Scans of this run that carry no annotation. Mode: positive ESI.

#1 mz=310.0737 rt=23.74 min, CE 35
# M/Z;Relative intensity
129.9645;23
130.9514;997
131.9984;23
162.9402;37
177.0897;32
179.8683;152
181.0092;65
233.0588;27
234.0350;22
235.1120;32
244.9661;335
251.0551;30
262.8658;61
263.9633;37
265.0249;33
272.0063;449
277.9547;560
278.7779;31
283.1278;20
291.2264;54
292.1187;69
293.0013;20
301.1360;999

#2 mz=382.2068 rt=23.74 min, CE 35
# M/Z;Relative intensity
131.9937;95
148.0162;45
148.8680;70
175.0344;51
176.0566;71
179.9835;62
216.9295;73
220.1453;158
234.2308;66
235.0641;211
245.8179;71
250.0392;95
252.1054;999
253.0899;277
254.8705;77
257.1513;95
270.0020;77
280.0321;78
289.8014;72
292.9397;128
293.9944;74
296.3710;51
302.2254;66
311.2354;82
318.1847;53
319.9998;169
322.9661;115
327.9620;50
336.2396;112
337.1439;150
338.1662;107
338.7828;48
352.1865;154
355.1877;125
363.9919;554
364.8241;178

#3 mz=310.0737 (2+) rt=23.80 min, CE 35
# M/Z;Relative intensity
130.0838;76
131.0278;999
162.9442;50
166.1070;26
177.0794;31
180.0020;82
180.9560;80
233.1526;21
244.9705;389
245.6514;22
250.9962;35
262.7819;45
263.9341;56
264.8927;32
269.0984;37
272.0278;408
277.9833;496
278.6898;36
281.7798;24
291.1280;44
291.9567;68
293.1273;25
300.9541;851
301.5627;27
358.1421;132
359.1369;969
360.1369;52
385.1444;78
412.3016;34
413.1892;125
471.1161;43
488.1538;140
489.1450;657
490.1509;43
542.1349;58
543.1414;172

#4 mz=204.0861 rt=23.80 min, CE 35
# M/Z;Relative intensity
82.9742;31
83.8930;61
84.9817;191
95.9830;151
97.0560;54
98.9446;83
109.0008;32
113.9469;752
114.9606;22
125.9619;616
126.9347;92
133.1724;111
133.9476;47
138.0318;266
143.9856;297
144.9977;822
147.1520;66
150.0255;80
155.9821;199
158.1270;65
160.0571;81
162.0536;140
162.9463;826
167.9488;999
169.1960;26
175.9701;45
180.9204;181
186.0561;855
187.0617;385
189.1206;50
195.0410;50

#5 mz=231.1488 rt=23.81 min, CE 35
# M/Z;Relative intensity
70.8864;153
115.0098;31
124.9514;77
126.9165;27
142.9481;999
171.0261;97
213.0353;131

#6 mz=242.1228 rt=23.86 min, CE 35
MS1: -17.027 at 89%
# M/Z;Relative intensity
84.0975;30
85.0604;72
95.9369;42
98.0283;57
113.0922;82
116.0162;49
128.0759;209
137.8318;52
140.8763;29
143.0895;72
144.9351;60
149.8618;41
153.9670;228
159.9605;32
161.1410;59
168.0346;27
171.8605;96
179.8002;51
183.0706;999
184.2000;54
184.9747;29
195.1498;56
196.1819;571
197.0297;278
199.1802;37
200.9662;192
204.0763;47
210.1214;57
212.1702;116
214.1612;137
214.8256;37
218.9584;61
224.0428;960
225.0397;605
226.9221;115
233.0810;304

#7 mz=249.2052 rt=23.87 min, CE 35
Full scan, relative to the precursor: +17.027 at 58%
# M/Z;Relative intensity
114.8960;302
116.9687;148
123.0335;30
131.0522;37
134.9084;21
148.8808;52
151.0367;93
159.0060;26
173.1309;999
174.9338;115
183.1342;24
187.0211;70
188.9610;26
191.0187;20
192.9515;60
203.0213;143
204.9430;31
213.0943;40
221.0819;68
231.0125;563
234.1185;35

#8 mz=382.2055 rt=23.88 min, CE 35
# M/Z;Relative intensity
121.0752;40
126.9836;24
132.0261;85
134.1664;46
166.8320;128
181.0426;27
216.1141;155
216.9995;138
234.1468;242
235.1032;165
237.0708;52
238.0558;31
244.9101;30
252.1056;999
253.0222;743
289.8442;46
290.8871;26
308.3474;55
311.2738;91
317.8260;122
318.9875;50
320.1144;116
323.0714;240
328.9843;167
336.1025;230
336.8980;97
338.0692;143
341.3539;37
346.2812;77
347.1125;101
354.1521;127
354.8017;45
362.1075;28
364.1577;404
365.1631;228
367.9854;60

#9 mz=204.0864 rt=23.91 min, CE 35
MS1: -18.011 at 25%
# M/Z;Relative intensity
59.9290;908
84.0526;82
84.9769;114
95.8856;157
97.0047;23
99.0790;49
104.9146;21
109.9343;21
114.0163;647
117.0314;22
125.9848;539
126.9941;48
138.0369;181
144.0778;364
144.9461;747
147.1016;65
148.0717;34
150.0601;112
156.0147;257
157.9191;56
160.0787;31
162.8299;912
168.0339;999
176.1071;54
180.9709;128
182.9990;24
185.9822;803
187.0787;423
189.0538;91

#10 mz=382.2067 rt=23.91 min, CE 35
# M/Z;Relative intensity
137.0734;20
149.1281;41
157.0359;20
167.0830;75
175.0121;53
187.8327;31
216.0005;55
217.2250;95
220.0742;142
230.9965;26
232.9120;29
234.0471;217
235.0897;57
248.9290;23
252.0685;999
253.1005;445
261.2333;26
266.0443;22
278.0697;30
279.9446;34
284.1020;53
290.2041;29
292.2249;73
294.1373;113
323.0975;46
328.0942;29
336.0125;213
337.7710;106
340.8455;60
346.4034;52
347.2653;49
354.0559;50
364.1140;429
365.2003;78

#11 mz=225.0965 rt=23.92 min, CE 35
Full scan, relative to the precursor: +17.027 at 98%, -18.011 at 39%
# M/Z;Relative intensity
86.9022;29
104.9396;38
118.9593;45
121.0218;29
136.9769;21
138.9204;21
150.8867;21
161.0692;24
165.0632;58
179.0945;84
181.1077;46
184.0299;38
189.0506;46
196.9866;96
206.9935;999
208.0813;38
208.9262;178

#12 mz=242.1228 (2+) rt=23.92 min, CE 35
# M/Z;Relative intensity
83.1124;54
84.7942;153
95.8376;124
109.9361;144
115.0621;65
128.1750;134
140.3425;85
145.1026;68
145.9561;107
150.0858;58
152.2230;76
154.0884;219
165.0574;57
169.5924;84
172.0754;70
179.9532;207
182.4799;162
183.1110;999
184.2265;256
185.1058;143
193.9947;90
196.1420;370
197.1293;609
199.8813;61
200.7982;485
205.9864;88
207.0744;161
209.8259;139
212.2504;96
213.1927;60
214.0623;194
223.9219;980
225.0325;612
226.7333;57
233.0955;78
235.7069;146

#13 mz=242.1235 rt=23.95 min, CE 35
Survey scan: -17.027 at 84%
# M/Z;Relative intensity
84.1103;130
84.9926;202
97.0111;52
107.1330;57
109.1419;70
110.9226;38
114.1379;132
125.0509;128
125.8812;101
131.8737;46
143.1073;39
144.0690;102
145.0928;206
153.0297;65
154.1239;95
168.0036;294
170.0282;67
179.9791;101
181.0910;88
183.0793;633
186.0766;61
188.9193;57
193.1004;46
195.9123;503
197.0531;755
198.0662;91
199.0017;55
199.9714;118
200.9254;482
204.2337;158
205.7637;151
218.9514;74
222.0929;101
224.0530;999
225.1739;663
233.1505;64

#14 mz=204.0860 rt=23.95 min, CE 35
# M/Z;Relative intensity
59.9222;825
83.0346;27
84.9093;232
95.9235;229
96.9413;25
113.9838;507
114.9212;24
116.9686;29
122.0783;37
125.8869;604
126.8564;159
133.0793;29
137.9879;177
143.9724;342
145.0653;759
147.1192;91
148.0951;55
150.0847;101
156.1432;291
157.9562;58
160.0908;28
161.0923;25
162.8806;999
167.9406;839
176.1255;46
180.9667;132
186.0018;912
187.0607;343
189.2002;26
195.0386;27

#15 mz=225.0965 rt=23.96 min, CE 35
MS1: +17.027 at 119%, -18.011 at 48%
# M/Z;Relative intensity
104.9815;40
118.9854;44
120.9349;24
133.0487;26
137.0513;21
146.9977;36
161.0085;40
164.9713;53
167.0662;24
176.9980;43
178.9819;91
181.1793;34
183.9204;56
189.0205;69
196.9724;107
206.9451;999
209.1271;101
216.0067;22

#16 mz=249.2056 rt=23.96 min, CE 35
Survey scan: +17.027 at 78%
# M/Z;Relative intensity
114.8839;350
116.9521;91
122.9640;31
135.0436;20
149.0271;61
151.0811;53
172.9626;999
175.1842;82
188.9999;26
191.1643;24
192.9603;39
203.0641;67
212.9240;40
221.1630;40
231.0078;543

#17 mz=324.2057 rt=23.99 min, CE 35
# M/Z;Relative intensity
212.1240;31
268.1010;999

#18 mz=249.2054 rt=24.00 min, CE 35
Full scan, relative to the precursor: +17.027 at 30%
# M/Z;Relative intensity
86.9813;58
100.9532;54
116.8978;130
148.9398;54
150.9551;85
173.0012;999
174.8640;99
187.0817;20
189.0634;31
193.1656;40
203.0430;106
204.9995;42
207.1784;24
213.0649;36
221.0755;75
231.0822;541
239.9615;21

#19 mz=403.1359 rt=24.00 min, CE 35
# M/Z;Relative intensity
120.9176;22
219.0778;47
222.9732;24
241.0131;999
271.1138;31
273.0630;34
341.3232;29
385.2771;148

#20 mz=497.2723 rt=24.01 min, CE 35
# M/Z;Relative intensity
148.9843;28
163.1306;53
167.1176;44
173.0433;28
184.9984;26
189.0023;26
215.0155;30
219.0333;161
223.1665;27
225.0379;34
236.7822;247
240.1836;50
240.9160;58
274.9020;25
283.1588;46
293.2250;34
310.9096;33
312.9988;57
317.2425;64
321.1441;102
322.0945;34
330.9423;43
335.1039;156
346.9649;28
367.2275;148
375.2270;54
378.9645;251
424.9049;67
443.1318;45
447.2281;38
460.8662;34
474.2758;55
478.7894;999
479.5351;69

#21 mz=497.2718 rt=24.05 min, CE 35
# M/Z;Relative intensity
167.0604;127
205.1296;60
217.2457;25
227.1638;44
236.8722;115
257.0060;111
268.7580;30
272.8293;100
277.2601;53
283.0080;79
291.1376;39
305.2751;46
311.2791;94
312.8596;110
317.2726;106
321.2709;276
322.9140;77
334.9978;128
346.7020;158
349.0065;130
356.7853;35
368.9427;68
379.2637;192
381.2748;47
411.1832;47
413.1537;40
417.1868;98
432.8474;37
450.2124;59
451.2252;172
453.3585;66
460.8899;25
465.0683;43
479.0406;999
480.0886;30
481.0653;29

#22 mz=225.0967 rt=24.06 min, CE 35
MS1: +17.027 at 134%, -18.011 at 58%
# M/Z;Relative intensity
104.9952;46
119.0527;33
120.9387;25
136.9922;27
147.0537;43
160.9834;46
165.0930;32
177.1322;20
179.0414;137
181.1563;45
183.2202;40
184.0334;47
189.1553;83
197.1093;93
207.0056;999
208.0726;58
208.9998;104

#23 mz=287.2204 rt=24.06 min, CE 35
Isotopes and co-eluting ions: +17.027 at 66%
# M/Z;Relative intensity
98.9605;32
108.9961;39
124.9719;833
149.0401;38
155.0848;58
161.0493;148
165.0577;43
171.0280;80
174.1686;26
174.9095;57
177.0453;58
184.9806;83
187.0123;184
188.9702;28
199.2022;103
200.9465;143
203.0884;765
206.1043;50
209.1193;98
213.2418;167
215.1059;57
219.0483;65
223.0492;162
225.0250;419
227.2124;126
229.2005;49
236.9521;58
239.2172;75
241.0935;442
242.9414;244
251.1438;39
252.9745;31
259.1964;72
268.9496;999
270.0295;62
270.9888;37

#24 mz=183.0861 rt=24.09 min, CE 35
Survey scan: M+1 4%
# M/Z;Relative intensity
68.9280;21
129.0249;69
137.1235;80
141.9143;60
147.0519;361
164.9121;999

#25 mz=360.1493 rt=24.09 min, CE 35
# M/Z;Relative intensity
103.1007;39
145.0101;25
150.8822;91
151.9057;94
153.0533;155
160.1629;58
179.1172;53
180.0414;107
184.1714;50
197.0044;25
198.0685;157
208.1557;74
211.0484;41
218.1685;64
231.0235;22
253.3133;25
257.0288;66
259.8551;47
272.0278;41
283.8170;32
286.1579;59
288.9087;53
298.0733;46
301.3029;25
306.8571;101
313.3250;29
314.2614;234
315.3190;203
316.2615;156
324.1761;123
324.9336;999
325.9762;22
333.0421;46
340.6699;157
342.2054;178
342.8591;686

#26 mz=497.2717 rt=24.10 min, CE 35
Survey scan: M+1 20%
# M/Z;Relative intensity
148.8519;49
167.0387;71
186.8254;62
210.7998;41
228.8055;37
237.0778;171
274.9747;34
291.0199;85
292.9155;76
305.1127;36
313.0404;72
316.7997;120
321.1775;136
321.9267;39
333.3216;31
335.0476;251
337.3870;30
339.2099;73
347.3599;39
363.2209;46
365.1792;42
369.1809;30
378.8536;148
395.4773;34
409.3019;54
421.2307;58
434.8669;46
437.1747;44
438.0062;44
460.9807;153
465.1845;34
467.4043;36
469.3918;98
478.1139;35
479.0855;999
487.8531;114

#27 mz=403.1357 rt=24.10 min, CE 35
# M/Z;Relative intensity
133.1041;35
195.0395;29
219.0012;55
222.9378;69
229.0084;25
241.1747;999
280.9913;27
283.2440;24
340.3734;133
342.9956;35
355.2801;26
367.1512;42
385.0275;249

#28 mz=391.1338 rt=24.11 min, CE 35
# M/Z;Relative intensity
135.0316;27
140.9986;54
149.0096;159
151.0002;21
166.9904;41
192.9731;47
211.0239;190
229.0715;149
251.0930;82
279.0100;42
329.2807;34
373.1112;999

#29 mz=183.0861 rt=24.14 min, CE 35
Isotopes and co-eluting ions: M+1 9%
# M/Z;Relative intensity
69.0164;22
111.0546;21
128.9148;61
136.9973;96
141.8369;60
146.9528;366
164.9903;999

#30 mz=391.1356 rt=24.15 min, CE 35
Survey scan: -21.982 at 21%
# M/Z;Relative intensity
148.9682;87
193.0986;44
211.0526;195
229.0414;134
329.1856;42
373.1527;999

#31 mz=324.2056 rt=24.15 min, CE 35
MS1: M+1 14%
# M/Z;Relative intensity
212.1233;23
268.1213;999

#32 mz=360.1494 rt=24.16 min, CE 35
# M/Z;Relative intensity
106.0238;119
124.0428;66
134.1757;101
143.0372;57
145.0433;103
151.0378;260
152.9898;69
180.0847;85
192.8413;52
197.1240;180
198.1429;283
215.9997;37
224.1006;86
238.0450;52
260.9069;189
264.0745;86
279.2381;71
283.9995;52
288.7243;165
299.8973;74
301.0578;52
302.0308;232
306.2616;65
312.3015;70
313.3668;150
314.2230;57
315.1953;115
316.0045;82
317.9778;62
324.7259;525
330.0274;67
342.3311;999
343.0630;495
351.2484;106

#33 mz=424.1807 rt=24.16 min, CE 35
# M/Z;Relative intensity
167.1280;37
177.0401;101
191.0382;33
209.0146;145
226.9725;999
262.0498;64
291.0598;131
292.1548;53
306.0879;37
323.1437;59
324.2346;54
333.2764;26
406.2934;23

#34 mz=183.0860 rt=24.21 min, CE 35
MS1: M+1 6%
# M/Z;Relative intensity
68.9904;23
128.9135;67
137.0721;102
141.8552;62
147.0143;394
164.9444;999

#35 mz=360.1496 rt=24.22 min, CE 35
# M/Z;Relative intensity
132.8331;41
151.1273;177
151.8948;110
162.0746;53
163.1569;39
180.2328;100
183.1196;109
196.0329;29
197.1154;81
198.0527;135
218.8716;75
246.2160;31
248.1062;70
256.1352;187
278.9452;157
287.2821;94
288.8278;61
294.1985;95
295.8077;112
298.3623;73
301.0901;33
302.1559;169
314.3157;56
314.9707;127
316.2054;101
325.1048;342
331.8727;57
332.9819;47
338.3040;33
342.2724;999
343.0158;559
345.1954;51
351.6620;51

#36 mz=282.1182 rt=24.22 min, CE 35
# M/Z;Relative intensity
108.9379;136
119.0827;447
120.1024;166
126.9159;92
149.1373;136
149.8943;189
164.1078;97
169.8800;81
173.9264;249
199.8925;937
201.0390;343
203.1490;108
205.0038;131
215.8990;112
221.0558;825
222.1154;345
223.0790;624
225.0125;251
226.1581;113
227.1696;99
228.1339;156
235.7704;386
237.1247;184
237.8174;267
247.1246;136
250.1920;141
252.2539;122
254.1217;76
255.1226;165
263.3051;494
264.2795;999
265.3013;97
266.1307;599
267.0447;117
273.1381;517
273.8458;198

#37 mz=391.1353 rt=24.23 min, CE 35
# M/Z;Relative intensity
148.9551;107
151.0005;20
167.0277;28
193.0754;43
211.0164;180
229.0490;149
279.0139;29
329.2224;31
373.1375;999

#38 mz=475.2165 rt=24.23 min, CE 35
# M/Z;Relative intensity
144.9118;80
162.9008;75
165.0958;204
183.0487;146
239.0321;94
247.1294;129
258.1622;107
270.9843;295
277.2640;81
279.9647;55
284.0963;94
294.9691;999
306.9998;74
313.1209;705
324.7640;235
329.0486;207
337.2554;143
340.2019;81
343.1092;172
354.8919;123
357.1375;236
358.9952;133
368.1976;68
375.0105;49
377.2492;222
384.8390;234
412.6877;85
414.2361;210
429.1052;394
430.8683;201
446.6997;137
456.9584;225
466.1223;68

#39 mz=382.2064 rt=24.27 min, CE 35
# M/Z;Relative intensity
131.9892;199
137.0854;46
162.0205;49
167.0013;95
180.0824;55
195.1893;54
214.2413;121
220.1261;89
227.9704;44
234.1235;49
262.0947;44
280.1150;242
281.8232;40
290.0376;168
291.9050;58
294.0476;147
301.8792;75
307.0406;44
311.7641;68
315.9565;49
317.9106;140
322.9933;72
326.0600;107
329.0586;77
336.3497;236
337.4180;202
338.0903;158
341.4206;77
345.1120;178
346.9266;390
352.9310;44
354.9169;117
364.2001;999
365.1378;486
367.0247;95
369.4226;49

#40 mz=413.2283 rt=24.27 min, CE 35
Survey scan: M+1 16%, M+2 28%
# M/Z;Relative intensity
119.0949;67
133.0935;999
159.1995;43
162.9764;35
164.8983;40
175.0685;51
221.0577;46
233.2041;159
239.2323;38
247.2344;44
251.1120;127
255.3078;30
264.9955;211
273.2381;38
275.0133;69
281.0494;774
283.2019;412
295.0328;57
296.0890;84
297.2080;90
309.2247;146
318.8940;31
322.9688;73
327.1138;45
337.0045;97
346.0238;42
351.3642;50
357.9549;50
365.1088;38
367.1393;36
375.9257;57
376.8101;136
377.4229;62
384.7007;122
394.7278;281
395.3665;983

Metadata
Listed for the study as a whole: Petroselinum crispum, blank sample
Acquired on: LTQ-FT (Thermo Fisher Scientific)
This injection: cultivar: Paramount; tissue: shoot; organism: Petroselinum crispum
Data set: LC-MS analysis of parsley
